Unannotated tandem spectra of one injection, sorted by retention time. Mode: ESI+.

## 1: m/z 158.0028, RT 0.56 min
125.0025 / 1.00, 106.9919 / 0.57, 97.0076 / 0.47, 78.9972 / 0.11

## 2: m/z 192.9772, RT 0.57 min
192.9766 / 1.00, 129.0203 / 0.30, 128.0192 / 0.12, 107.9598 / 0.07, 147.0309 / 0.06, 100.0242 / 0.04, 101.0253 / 0.04, 164.9804 / 0.03, 111.0093 / 0.02, 146.0293 / 0.02, 84.9596 / 0.02, 105.0030 / 0.02, 106.0036 / 0.02, 86.9928 / 0.01, 182.9930 / 0.01, 130.0161 / 0.01

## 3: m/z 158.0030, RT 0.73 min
125.0025 / 1.00, 106.9919 / 0.59, 97.0076 / 0.44, 78.9972 / 0.11

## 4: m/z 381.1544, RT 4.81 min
381.1587 / 1.00, 349.1377 / 0.86, 363.1458 / 0.78, 317.1390 / 0.58, 257.1169 / 0.58, 215.1070 / 0.56, 345.1339 / 0.54, 303.1228 / 0.53, 229.1224 / 0.45, 201.0907 / 0.43, 299.1276 / 0.43, 243.1007 / 0.41, 239.1073 / 0.41, 285.1123 / 0.41, 164.0703 / 0.40, 275.1283 / 0.40, 173.0957 / 0.39, 335.1508 / 0.39

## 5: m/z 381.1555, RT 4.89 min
363.1465 / 1.00, 381.1575 / 0.86, 317.1392 / 0.77, 257.1172 / 0.66, 349.1378 / 0.60, 215.1067 / 0.59, 299.1275 / 0.55, 229.1219 / 0.54, 345.1320 / 0.52, 285.1115 / 0.52, 303.1241 / 0.52, 243.1015 / 0.51, 271.1328 / 0.49, 335.1500 / 0.46, 271.0969 / 0.43, 331.1210 / 0.42, 185.0960 / 0.41, 185.1326 / 0.41

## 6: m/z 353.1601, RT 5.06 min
335.1504 / 1.00, 289.1437 / 0.88, 353.1639 / 0.83, 229.1219 / 0.74, 317.1384 / 0.72, 215.1065 / 0.61, 257.1167 / 0.58, 187.1114 / 0.56, 173.0958 / 0.55, 321.1451 / 0.54, 229.0858 / 0.53, 157.1010 / 0.53, 275.1280 / 0.53, 201.0904 / 0.52, 243.1375 / 0.52, 336.1467 / 0.51, 261.1096 / 0.51, 289.1083 / 0.51

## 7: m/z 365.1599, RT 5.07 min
347.1509 / 1.00, 365.1634 / 1.00, 333.1429 / 0.70, 301.1437 / 0.70, 287.1283 / 0.63, 227.1067 / 0.51, 241.1218 / 0.50, 269.1172 / 0.44, 213.1272 / 0.44, 173.0960 / 0.44, 259.1334 / 0.43, 329.1385 / 0.43, 319.1556 / 0.41, 157.1010 / 0.40, 185.0963 / 0.40, 199.1116 / 0.40, 301.1121 / 0.39, 145.1011 / 0.38

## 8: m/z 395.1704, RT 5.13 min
377.1632 / 1.00, 331.1543 / 0.97, 313.1435 / 0.88, 271.1328 / 0.85, 359.1494 / 0.82, 257.1165 / 0.80, 317.1393 / 0.78, 299.1276 / 0.74, 229.1217 / 0.74, 285.1123 / 0.72, 243.1011 / 0.66, 331.1190 / 0.66, 201.0911 / 0.65, 215.1065 / 0.64, 185.0957 / 0.61, 363.1552 / 0.61, 211.1123 / 0.56, 271.0992 / 0.56

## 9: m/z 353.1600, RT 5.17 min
335.1210 / 1.00, 289.1435 / 0.75, 317.1387 / 0.70, 275.1285 / 0.70, 229.1219 / 0.66, 215.1069 / 0.66, 335.1516 / 0.60, 353.1637 / 0.57, 257.1177 / 0.55, 115.0391 / 0.54, 247.1325 / 0.54, 173.0963 / 0.54, 271.1328 / 0.54, 187.1118 / 0.53, 275.0977 / 0.50, 201.0906 / 0.48, 257.0899 / 0.47, 293.1091 / 0.47

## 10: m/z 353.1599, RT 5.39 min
335.1500 / 1.00, 289.1432 / 0.91, 229.1223 / 0.81, 257.1173 / 0.80, 215.1069 / 0.77, 353.1630 / 0.72, 317.1380 / 0.72, 173.0959 / 0.66, 275.1275 / 0.66, 201.0909 / 0.65, 243.1381 / 0.61, 271.1327 / 0.58, 159.0806 / 0.57, 187.1115 / 0.56, 303.1231 / 0.53, 247.1333 / 0.52, 159.1168 / 0.52, 307.1540 / 0.52

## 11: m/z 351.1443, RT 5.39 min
287.1286 / 1.00, 333.1341 / 0.99, 305.1384 / 0.93, 273.1128 / 0.85, 245.1170 / 0.77, 227.1068 / 0.73, 199.1118 / 0.73, 333.1703 / 0.72, 157.1011 / 0.71, 259.1331 / 0.69, 164.0705 / 0.69, 171.1168 / 0.68, 315.1583 / 0.66, 185.0962 / 0.65, 213.0914 / 0.63, 319.1237 / 0.61, 241.1219 / 0.60, 187.1116 / 0.59

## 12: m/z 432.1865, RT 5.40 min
397.1471 / 1.00, 319.1172 / 0.93, 337.1280 / 0.87, 379.1378 / 0.83, 365.1233 / 0.78, 432.1833 / 0.76, 351.1439 / 0.75, 291.1221 / 0.62, 347.1124 / 0.59, 333.1328 / 0.58, 383.1322 / 0.50, 277.1064 / 0.48, 379.1763 / 0.48, 259.0968 / 0.47, 273.1118 / 0.47, 355.1379 / 0.46, 231.1018 / 0.44, 287.0920 / 0.44

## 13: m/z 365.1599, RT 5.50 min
365.1618 / 1.00, 333.1404 / 0.74, 347.1504 / 0.65, 287.1280 / 0.56, 241.1226 / 0.53, 301.1436 / 0.51, 259.1328 / 0.48, 227.1068 / 0.47, 273.1133 / 0.45, 319.1542 / 0.44, 269.1173 / 0.43, 305.1402 / 0.40, 199.1118 / 0.39, 329.1377 / 0.38, 213.0906 / 0.38, 301.1133 / 0.36, 348.1460 / 0.36, 245.1165 / 0.34

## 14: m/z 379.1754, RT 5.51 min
379.1787 / 1.00, 361.1666 / 0.91, 315.1588 / 0.83, 241.1219 / 0.76, 287.1281 / 0.63, 343.1540 / 0.61, 301.1082 / 0.58, 255.1375 / 0.54, 347.1172 / 0.53, 227.1068 / 0.53, 273.1124 / 0.53, 213.0913 / 0.51, 297.1484 / 0.50, 301.1438 / 0.49, 157.1015 / 0.46, 215.1069 / 0.45, 255.1010 / 0.45, 333.1332 / 0.45

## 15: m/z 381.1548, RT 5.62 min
381.1504 / 1.00, 363.2643 / 0.90, 168.0479 / 0.87, 363.1410 / 0.73, 303.1227 / 0.70, 285.1121 / 0.63, 257.1173 / 0.60, 243.1016 / 0.60, 317.1388 / 0.60, 271.1329 / 0.53, 215.1067 / 0.52, 229.1220 / 0.52, 345.1329 / 0.50, 201.0907 / 0.48, 187.1116 / 0.48, 173.0960 / 0.48, 275.1278 / 0.46, 289.1438 / 0.45

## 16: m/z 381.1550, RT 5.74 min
136.0757 / 1.00, 381.1503 / 0.92, 303.1225 / 0.77, 363.1437 / 0.72, 317.1390 / 0.64, 257.1168 / 0.59, 229.1223 / 0.58, 335.1490 / 0.56, 299.1271 / 0.54, 285.1123 / 0.53, 271.1326 / 0.50, 275.1277 / 0.50, 243.1015 / 0.48, 215.1072 / 0.48, 345.1335 / 0.47, 345.1703 / 0.46, 171.1168 / 0.44, 289.1433 / 0.43

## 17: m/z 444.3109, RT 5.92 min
444.3131 / 1.00, 409.1415 / 0.20, 349.1293 / 0.20, 391.1773 / 0.18, 363.1444 / 0.16, 331.1183 / 0.15, 409.1978 / 0.15, 377.1237 / 0.14, 331.1553 / 0.14, 395.1293 / 0.14, 381.1530 / 0.13, 359.1506 / 0.13, 303.1232 / 0.13, 317.1396 / 0.13, 113.0598 / 0.12, 313.1440 / 0.12, 377.1618 / 0.12, 391.1374 / 0.12

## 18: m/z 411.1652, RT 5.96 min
315.1221 / 1.00, 393.1507 / 0.82, 273.1123 / 0.81, 333.1334 / 0.80, 287.1276 / 0.77, 109.0648 / 0.76, 269.1172 / 0.75, 241.1225 / 0.74, 301.1431 / 0.73, 231.1017 / 0.72, 255.1015 / 0.72, 227.1073 / 0.71, 245.1161 / 0.69, 173.0960 / 0.66, 213.0921 / 0.66, 135.0805 / 0.66, 199.1117 / 0.65, 361.1255 / 0.65

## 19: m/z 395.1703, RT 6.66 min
345.0514 / 1.00, 317.1386 / 0.86, 395.1664 / 0.84, 257.1172 / 0.79, 271.1327 / 0.75, 377.1555 / 0.68, 299.1274 / 0.64, 345.1327 / 0.60, 229.1219 / 0.57, 331.1541 / 0.57, 157.1012 / 0.56, 173.0956 / 0.54, 215.1071 / 0.53, 109.0648 / 0.53, 253.1229 / 0.53, 135.0802 / 0.51, 303.1225 / 0.49, 239.1078 / 0.49

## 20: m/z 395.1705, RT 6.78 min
395.1676 / 1.00, 317.1386 / 0.87, 257.1164 / 0.78, 271.1330 / 0.76, 377.1552 / 0.74, 299.1276 / 0.70, 215.1067 / 0.67, 243.1381 / 0.66, 229.1222 / 0.66, 331.1534 / 0.63, 243.1013 / 0.62, 157.1008 / 0.60, 299.1638 / 0.59, 285.1480 / 0.57, 145.1010 / 0.54, 285.1118 / 0.54, 317.1747 / 0.52, 171.1166 / 0.51

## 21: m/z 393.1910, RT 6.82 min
393.1947 / 1.00, 375.1812 / 0.82, 315.1586 / 0.77, 297.1480 / 0.67, 255.1380 / 0.59, 329.1748 / 0.58, 241.1220 / 0.57, 119.0856 / 0.55, 145.1012 / 0.53, 199.1117 / 0.52, 301.1432 / 0.52, 269.1528 / 0.52, 283.1328 / 0.51, 157.1012 / 0.51, 185.0960 / 0.51, 269.1175 / 0.46, 315.1224 / 0.46, 93.0698 / 0.45

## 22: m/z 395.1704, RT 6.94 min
395.1664 / 1.00, 188.0996 / 0.99, 111.0441 / 0.82, 257.1170 / 0.80, 317.1381 / 0.80, 187.0965 / 0.79, 271.1328 / 0.77, 173.0809 / 0.76, 229.1222 / 0.71, 363.1439 / 0.66, 135.0806 / 0.64, 215.1074 / 0.62, 155.0702 / 0.61, 243.1012 / 0.61, 243.1377 / 0.61, 285.1116 / 0.61, 299.1639 / 0.59, 174.0843 / 0.59

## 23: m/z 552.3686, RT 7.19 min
552.3699 / 1.00, 159.1164 / 0.12, 95.0492 / 0.11, 111.0804 / 0.11, 93.0699 / 0.10, 119.0856 / 0.10, 91.0544 / 0.10, 109.0650 / 0.10, 135.0806 / 0.09, 145.1015 / 0.09, 95.0855 / 0.09, 157.1013 / 0.08, 81.0700 / 0.08, 133.1012 / 0.08, 121.0649 / 0.08, 499.2315 / 0.08, 149.0963 / 0.08, 121.1015 / 0.08

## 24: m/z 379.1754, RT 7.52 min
379.1748 / 1.00, 301.1434 / 0.63, 361.1635 / 0.62, 273.1483 / 0.54, 241.1225 / 0.53, 283.1326 / 0.53, 213.1277 / 0.50, 187.1109 / 0.50, 199.1114 / 0.48, 347.1490 / 0.48, 283.1689 / 0.48, 319.1540 / 0.48, 361.2018 / 0.48, 329.1381 / 0.46, 255.1383 / 0.45, 259.1327 / 0.44, 269.1523 / 0.42, 227.1071 / 0.42

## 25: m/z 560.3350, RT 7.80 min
560.3362 / 1.00, 95.0491 / 0.16, 486.2996 / 0.16, 109.0647 / 0.16, 81.0700 / 0.15, 153.0547 / 0.14, 119.0854 / 0.13, 135.0802 / 0.08, 93.0700 / 0.08, 173.0957 / 0.08, 167.0711 / 0.08, 107.0854 / 0.08, 163.0753 / 0.08, 121.1013 / 0.08, 151.0748 / 0.07, 181.0858 / 0.07, 83.0492 / 0.07, 95.0854 / 0.07

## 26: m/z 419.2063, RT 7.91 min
225.1679 / 1.00, 401.1949 / 0.81, 157.1012 / 0.71, 95.0490 / 0.71, 119.0855 / 0.68, 95.0855 / 0.67, 109.0646 / 0.64, 121.1010 / 0.64, 107.0856 / 0.63, 133.1011 / 0.63, 341.1753 / 0.61, 121.0646 / 0.60, 131.0854 / 0.58, 171.1164 / 0.57, 323.1630 / 0.56, 224.1652 / 0.54, 159.0802 / 0.54, 295.1691 / 0.53

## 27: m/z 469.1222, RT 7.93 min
105.0698 / 1.00, 131.0856 / 0.97, 145.1012 / 0.94, 107.0856 / 0.82, 119.0854 / 0.78, 81.0337 / 0.74, 171.1166 / 0.71, 251.0429 / 0.61, 115.0387 / 0.53, 185.1321 / 0.53, 93.0698 / 0.52, 109.0648 / 0.52, 143.0859 / 0.52, 225.0277 / 0.51, 157.1009 / 0.48, 79.0542 / 0.48, 133.1010 / 0.48, 95.0490 / 0.46

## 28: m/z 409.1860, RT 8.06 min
409.1813 / 1.00, 107.0855 / 0.76, 271.1324 / 0.66, 331.1529 / 0.56, 119.0853 / 0.53, 299.1637 / 0.53, 131.0854 / 0.52, 377.1568 / 0.51, 145.1011 / 0.51, 161.0962 / 0.51, 187.1117 / 0.50, 285.1480 / 0.49, 299.1274 / 0.49, 121.1011 / 0.49, 95.0854 / 0.48, 133.1015 / 0.47, 123.0803 / 0.47, 317.1380 / 0.46

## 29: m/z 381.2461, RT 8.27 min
381.2459 / 1.00, 81.0700 / 0.16, 93.0698 / 0.15, 177.1275 / 0.13, 121.1009 / 0.11, 119.0855 / 0.11, 133.1011 / 0.10, 107.0854 / 0.10, 95.0854 / 0.10, 105.0698 / 0.10, 121.0647 / 0.09, 79.0543 / 0.09, 145.1010 / 0.08, 123.0804 / 0.08, 109.0648 / 0.08, 109.1010 / 0.07, 159.1170 / 0.07, 131.0854 / 0.07

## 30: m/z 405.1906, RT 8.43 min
405.1883 / 1.00, 157.1012 / 0.26, 107.0853 / 0.21, 119.0857 / 0.20, 373.1603 / 0.20, 145.1012 / 0.19, 133.1010 / 0.18, 81.0702 / 0.18, 327.1589 / 0.18, 93.0703 / 0.18, 267.1379 / 0.17, 109.0648 / 0.17, 387.2163 / 0.17, 387.1794 / 0.17, 121.0648 / 0.17, 149.0961 / 0.17, 95.0491 / 0.16, 123.0804 / 0.16

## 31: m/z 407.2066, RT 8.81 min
407.2092 / 1.00, 269.1530 / 0.44, 173.0960 / 0.41, 133.1012 / 0.40, 157.1008 / 0.39, 297.1482 / 0.38, 375.1802 / 0.37, 119.0857 / 0.37, 107.0855 / 0.36, 171.1163 / 0.35, 161.0965 / 0.35, 329.1745 / 0.35, 93.0699 / 0.35, 95.0855 / 0.34, 389.1919 / 0.34, 255.1380 / 0.33, 159.1169 / 0.32, 109.0648 / 0.31

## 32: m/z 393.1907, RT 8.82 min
393.1866 / 1.00, 315.1579 / 0.52, 333.1697 / 0.40, 255.1381 / 0.40, 145.1015 / 0.40, 119.0855 / 0.37, 301.1432 / 0.36, 173.0963 / 0.35, 269.1534 / 0.34, 123.0803 / 0.34, 107.0856 / 0.33, 105.0699 / 0.32, 241.1220 / 0.32, 161.0963 / 0.31, 361.1635 / 0.31, 133.1013 / 0.30, 95.0495 / 0.29, 135.0807 / 0.29

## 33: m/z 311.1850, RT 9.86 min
223.0960 / 1.00, 115.0753 / 0.99, 115.0389 / 0.72, 201.1273 / 0.66, 177.0911 / 0.62, 219.1377 / 0.58, 133.1011 / 0.58, 261.1489 / 0.54, 233.1533 / 0.54, 209.1171 / 0.53, 137.0962 / 0.51, 195.1015 / 0.50, 247.1318 / 0.49, 131.0855 / 0.47, 109.1011 / 0.47, 119.0854 / 0.47, 159.1167 / 0.47, 121.1011 / 0.46

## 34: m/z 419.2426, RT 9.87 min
402.2302 / 1.00, 119.0856 / 0.79, 107.0855 / 0.78, 95.0855 / 0.77, 135.0805 / 0.69, 133.1013 / 0.67, 145.1011 / 0.66, 93.0699 / 0.60, 149.0961 / 0.60, 121.1007 / 0.59, 81.0700 / 0.59, 123.0802 / 0.58, 159.1169 / 0.57, 109.1012 / 0.54, 157.1016 / 0.53, 109.0646 / 0.53, 105.0699 / 0.53, 85.0650 / 0.50

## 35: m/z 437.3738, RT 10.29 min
95.0855 / 1.00, 133.1013 / 0.89, 107.0854 / 0.88, 145.1012 / 0.88, 81.0701 / 0.77, 119.0856 / 0.77, 109.1011 / 0.75, 121.1012 / 0.65, 159.1168 / 0.61, 93.0701 / 0.58, 131.0857 / 0.56, 157.1010 / 0.54, 105.0699 / 0.54, 109.0647 / 0.54, 171.1168 / 0.51, 149.0963 / 0.47, 175.1119 / 0.47, 147.1168 / 0.46

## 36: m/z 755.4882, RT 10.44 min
203.1429 / 1.00, 221.1540 / 0.91, 165.0911 / 0.88, 105.0700 / 0.82, 157.1012 / 0.81, 119.0855 / 0.81, 329.2134 / 0.78, 121.1011 / 0.74, 755.4951 / 0.73, 145.1011 / 0.72, 91.0542 / 0.65, 107.0856 / 0.64, 149.0958 / 0.64, 93.0699 / 0.60, 663.4246 / 0.58, 143.0852 / 0.57, 195.1173 / 0.54, 133.1011 / 0.54

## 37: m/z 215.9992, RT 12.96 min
87.9770 / 1.00, 173.9886 / 0.61

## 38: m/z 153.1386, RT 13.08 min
153.1386 / 1.00, 89.0020 / 0.41, 98.0072 / 0.15, 117.9595 / 0.14, 101.0111 / 0.09, 135.9701 / 0.08, 112.0179 / 0.07, 140.9754 / 0.04, 79.9967 / 0.03, 111.0917 / 0.02, 118.9673 / 0.02

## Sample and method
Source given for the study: environmental samples
Mass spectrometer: Q Exactive
Sample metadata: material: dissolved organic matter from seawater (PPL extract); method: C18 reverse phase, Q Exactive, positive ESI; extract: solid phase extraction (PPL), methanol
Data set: Lab ETNP 2017 and 2018
Keywords: DOM, marine metabolomes
